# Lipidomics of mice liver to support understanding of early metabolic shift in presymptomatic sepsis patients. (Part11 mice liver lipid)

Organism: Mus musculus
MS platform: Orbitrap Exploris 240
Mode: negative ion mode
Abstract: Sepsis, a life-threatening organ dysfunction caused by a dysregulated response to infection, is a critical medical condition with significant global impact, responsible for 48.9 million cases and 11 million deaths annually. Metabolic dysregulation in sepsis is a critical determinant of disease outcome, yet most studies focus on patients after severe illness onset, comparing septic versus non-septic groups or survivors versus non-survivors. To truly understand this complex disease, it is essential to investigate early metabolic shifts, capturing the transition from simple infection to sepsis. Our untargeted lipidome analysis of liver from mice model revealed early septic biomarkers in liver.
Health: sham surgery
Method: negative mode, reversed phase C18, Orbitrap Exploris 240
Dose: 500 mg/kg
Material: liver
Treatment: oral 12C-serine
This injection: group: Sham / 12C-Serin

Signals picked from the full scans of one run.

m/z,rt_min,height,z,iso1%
249.978,12.42,3.0e5,-,-
856.662,12.49,1.7e5,-,-
1008.236,12.51,3.6e5,-,-
1027.160,12.52,6.4e5,-,-
855.659,12.52,2.9e5,-,-
1085.215,12.52,2.3e5,-,-
1030.552,12.52,1.6e5,1,60
1140.155,12.52,1.4e5,-,-
1025.161,12.53,6.6e5,-,-
900.594,12.53,4.6e5,-,-
968.580,12.53,1.8e5,1,47
1049.280,12.53,1.8e5,-,-
1036.096,12.54,1.2e6,1,69
1064.188,12.54,7.1e5,1,84
1034.097,12.54,7.0e5,1,72
1009.234,12.54,3.7e5,1,75
203.087,12.54,3.1e5,-,-
1162.054,12.54,2.5e5,1,57
1068.199,12.54,2.2e5,1,61
239.949,12.54,2.1e5,-,-
1104.136,12.54,1.8e5,1,63
201.071,12.54,1.7e5,-,-
352.853,12.54,1.6e5,-,-
1067.128,12.54,1.6e5,1,63
1096.106,12.54,1.5e5,1,51
1161.055,12.54,1.5e5,-,-
1059.097,12.54,1.4e5,1,51
1160.055,12.54,1.3e5,-,-
1042.132,12.54,1.3e5,1,98
361.889,12.54,1.3e5,-,-
1026.162,12.55,6.9e5,-,-
1028.159,12.55,3.5e5,1,71
962.564,12.55,2.4e5,1,55
822.578,12.55,1.6e5,1,49
1007.235,12.56,4.5e5,-,-
1141.135,12.56,3.0e5,1,86
1086.214,12.56,1.9e5,1,93
1063.135,12.56,1.5e5,-,-
901.597,12.57,2.3e5,1,35
1041.228,12.57,1.8e5,-,-
